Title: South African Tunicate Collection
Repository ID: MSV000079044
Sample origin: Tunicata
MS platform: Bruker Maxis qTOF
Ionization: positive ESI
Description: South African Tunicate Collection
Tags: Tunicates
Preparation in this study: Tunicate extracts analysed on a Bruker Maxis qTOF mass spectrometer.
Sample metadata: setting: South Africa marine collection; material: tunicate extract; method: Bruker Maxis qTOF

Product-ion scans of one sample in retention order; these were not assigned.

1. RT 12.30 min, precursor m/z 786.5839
50-100%: 786.581 / 279.088 | 10-50%: 784.573 / 782.601 / 730.532 / 729.524 / 678.425 / 677.426 / 675.455 / 674.458 / 672.439 / 617.405 / 565.297 / 505.276 / 449.210 / 298.095 / 297.097 / 261.077 / 251.090 / 235.096 / 233.082 / 207.100

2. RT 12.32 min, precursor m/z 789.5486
50-100%: 789.549 | 10-50%: 729.528 / 677.424 / 279.088 | 0-10%: 787.586 / 786.589 / 730.533 / 678.424 / 674.462 / 618.406 / 617.403 / 565.300 / 505.277 / 298.103 / 297.097 / 280.091 / 261.075 / 235.097 / 233.082 / 217.084 / 207.101 / 189.091

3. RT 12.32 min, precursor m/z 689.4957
50-100%: 689.496 | 10-50%: 580.395 / 579.391 / 577.368 / 465.244 | 0-10%: 687.494 / 687.441 / 686.992 / 686.459 / 686.419 / 647.340 / 609.411 / 578.374 / 521.314 / 467.252 / 466.238 / 427.258 / 353.126 / 265.187 / 253.107 / 237.162

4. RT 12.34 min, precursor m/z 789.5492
50-100%: 789.550 | 10-50%: 729.528 / 617.403 / 279.088 | 0-10%: 787.591 / 786.584 / 731.536 / 730.530 / 678.430 / 677.423 / 674.462 / 618.406 / 505.275 / 297.098 / 280.090 / 261.078 / 251.093 / 235.098 / 233.082 / 217.086 / 207.104 / 187.075

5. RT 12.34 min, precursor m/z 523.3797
50-100%: 523.380 | 0-10%: 521.355 / 518.200

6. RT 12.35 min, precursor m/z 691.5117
50-100%: 691.513 | 10-50%: 689.499 / 579.387 | 0-10%: 687.536 / 671.495 / 620.107 / 581.390 / 580.397 / 577.371 / 505.320 / 468.263 / 467.260 / 467.058 / 466.257 / 465.254 / 450.258 / 449.263 / 337.117 / 305.179 / 154.088

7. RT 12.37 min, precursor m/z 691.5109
50-100%: 691.512 | 10-50%: 689.500 / 579.390 / 465.248 | 0-10%: 688.550 / 635.441 / 581.399 / 580.392 / 578.378 / 577.374 / 469.272 / 468.270 / 467.341 / 467.265 / 466.250 / 451.257 / 449.247 / 393.187 / 353.121 / 188.149

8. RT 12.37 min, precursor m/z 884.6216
50-100%: 884.623 | 10-50%: 374.157 / 302.179 | 0-10%: 882.638 / 882.512 / 881.622 / 826.609 / 825.603 / 824.594 / 774.520 / 773.492 / 772.494 / 768.547 / 712.471 / 606.390 / 346.165 / 328.152 / 318.173 / 312.165 / 303.186 / 284.166 / 256.168

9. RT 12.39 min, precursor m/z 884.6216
50-100%: 884.622 | 10-50%: 824.600 / 375.164 / 374.156 | 0-10%: 829.581 / 825.608 / 772.496 / 712.478 / 600.348 / 448.219 / 400.251 / 392.169 / 356.155 / 346.167 / 330.165 / 328.153 / 302.177 / 300.160 / 284.168 / 272.179 / 234.164 / 116.103

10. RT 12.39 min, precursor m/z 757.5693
50-100%: 757.569 | 10-50%: 645.438 / 515.379 / 404.234 | 0-10%: 755.717 / 755.633 / 754.563 / 753.575 / 646.445 / 627.450 / 598.574 / 545.362 / 543.371 / 534.317 / 533.321 / 517.370 / 432.241 / 431.251 / 405.272 / 268.259 / 220.097 / 168.091

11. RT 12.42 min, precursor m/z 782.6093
50-100%: 782.614 / 674.460 / 279.090 | 10-50%: 779.567 / 707.607 / 707.546 / 672.444 / 595.407 / 563.335 / 562.346 / 483.506 / 353.163 / 280.084 / 261.084 / 251.094 / 235.097 / 233.078 / 217.085 / 207.096 / 168.101 / 168.082 / 122.099

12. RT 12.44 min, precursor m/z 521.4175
50-100%: 521.418 | 0-10%: 519.377

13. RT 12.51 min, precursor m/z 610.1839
50-100%: 610.183 / 355.071 / 299.062 / 285.011 / 267.000 / 149.046 | 10-50%: 418.998 / 415.035 / 400.989 / 357.071 / 356.070 / 300.061 / 287.010 / 286.010 / 281.050 / 240.097 / 239.095 / 225.042 / 221.084 / 207.032 / 167.055 / 147.067

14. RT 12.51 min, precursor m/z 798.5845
50-100%: 798.585 | 10-50%: 796.594 / 795.585 / 686.457 | 0-10%: 795.798 / 691.530 / 689.454 / 687.469 / 444.212

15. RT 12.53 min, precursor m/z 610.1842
50-100%: 610.182 / 355.070 | 10-50%: 419.990 / 418.994 / 401.984 / 400.985 / 357.066 / 356.071 / 300.062 / 299.061 / 285.009 / 281.052 / 266.999 / 240.096 / 239.095 / 225.041 / 221.084 / 149.047 / 147.064 | 0-10%: 301.059 / 286.012 / 167.055

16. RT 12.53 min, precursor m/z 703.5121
50-100%: 703.508 | 10-50%: 592.394 / 591.383 / 479.260 | 0-10%: 701.528 / 700.590 / 699.582 / 639.471 / 638.487 / 637.464 / 617.508 / 593.384 / 380.208

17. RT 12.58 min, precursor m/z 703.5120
50-100%: 703.520 | 10-50%: 592.395 / 591.393 | 0-10%: 647.450 / 594.403 / 593.399 / 535.321 / 517.316 / 481.278 / 480.268 / 479.269 / 461.260 / 391.275 / 368.148 / 367.142

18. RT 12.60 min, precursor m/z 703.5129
50-100%: 703.519 | 10-50%: 591.392 | 0-10%: 700.576 / 593.403 / 592.396 / 480.268 / 479.267 / 461.257 / 368.143 / 367.143

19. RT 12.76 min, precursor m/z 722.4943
50-100%: 685.435 / 663.454 / 495.266 | 10-50%: 686.438 / 665.464 / 664.457 / 607.392 / 552.330 / 551.330 / 496.270 / 439.205 | 0-10%: 608.394 / 497.271 / 440.204

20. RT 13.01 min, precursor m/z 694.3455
50-100%: 653.319 | 10-50%: 655.319 / 654.326 | 0-10%: 694.353 / 657.327 / 656.314 / 637.284 / 582.277

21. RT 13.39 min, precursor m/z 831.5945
50-100%: 831.595 | 10-50%: 719.477 / 609.354 / 285.098 / 267.084 | 0-10%: 829.632 / 828.644 / 721.520 / 239.098

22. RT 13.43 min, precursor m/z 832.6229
50-100%: 832.618 | 10-50%: 719.464 | 0-10%: 829.612 / 720.468 / 675.514 / 608.356 / 404.351 / 184.072

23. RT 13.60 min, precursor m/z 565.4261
50-100%: 565.429 | 10-50%: 310.312 / 282.284 | 0-10%: 563.330 / 562.402 / 507.305 / 311.316 / 309.327 / 299.314 / 283.282 / 281.291 / 256.163

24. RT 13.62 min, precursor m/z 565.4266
50-100%: 565.432 | 10-50%: 310.312 | 0-10%: 562.414 / 514.179 / 474.382 / 299.307

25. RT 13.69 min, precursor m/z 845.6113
50-100%: 845.610 | 10-50%: 785.591 / 733.487 / 673.469 / 297.097 / 279.090 / 207.102 | 0-10%: 843.658 / 842.645 / 787.593 / 786.602 / 734.497 / 730.512 / 621.356 / 605.443 / 561.333 / 384.822 / 312.270 / 280.087 / 237.110 / 235.097 / 185.120

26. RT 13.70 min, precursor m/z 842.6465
50-100%: 786.604 / 785.588 / 734.496 / 673.482 / 561.348 / 280.092 / 279.091 / 235.095 | 10-50%: 839.565 / 733.488 / 674.466 / 297.100 / 218.088 / 217.086 / 207.096 / 129.986

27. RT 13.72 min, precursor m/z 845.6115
50-100%: 845.617 | 10-50%: 785.596 / 733.488 / 297.099 / 279.091 / 207.104 | 0-10%: 843.648 / 842.658 / 786.606 / 734.482 / 730.549 / 673.477 / 621.364 / 562.349 / 561.338 / 509.229 / 298.099 / 280.094 / 251.098 / 235.103 / 234.092 / 217.089

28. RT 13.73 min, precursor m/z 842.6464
50-100%: 842.649 / 785.594 / 279.091 | 10-50%: 840.630 / 786.599 / 734.486 / 733.500 / 730.531 / 673.462 / 621.370 / 581.368 / 297.097 / 269.100 / 247.168 / 235.097 / 233.076 / 217.085 / 207.099

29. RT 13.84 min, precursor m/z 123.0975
50-100%: 107.070 / 106.064

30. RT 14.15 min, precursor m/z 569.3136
50-100%: 569.315 | 10-50%: 226.950 | 0-10%: 567.295 / 265.968 / 158.963

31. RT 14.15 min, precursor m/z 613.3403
50-100%: 613.340 | 10-50%: 611.327 / 578.858 | 0-10%: 611.528 / 610.317 / 435.983

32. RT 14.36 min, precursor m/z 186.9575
50-100%: 163.019 | 10-50%: 181.028 / 163.938 / 162.039 / 155.972 / 148.021 / 146.019 / 145.932 / 145.009 / 135.946 / 121.007 / 119.030 / 102.996 / 101.017 / 100.933 | 0-10%: 181.121 / 165.024 / 161.975 / 144.022 / 141.014 / 118.974 / 98.965

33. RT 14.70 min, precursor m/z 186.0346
50-100%: 163.018 | 10-50%: 181.028 / 146.013 / 145.007 / 121.005 / 113.966 / 102.999 / 101.019 | 0-10%: 165.025 / 164.024 / 163.942 / 162.909 / 145.935 / 139.018 / 137.040 / 117.981 / 116.973 / 100.932

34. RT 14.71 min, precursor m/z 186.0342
50-100%: 163.019 / 145.009 | 10-50%: 181.029 / 163.940 / 139.016 / 121.006 / 102.998 / 101.018 | 0-10%: 164.024 / 146.021 / 146.012 / 145.928 / 144.025 / 138.957 / 137.829 / 135.998 / 119.028 / 101.965 / 98.975
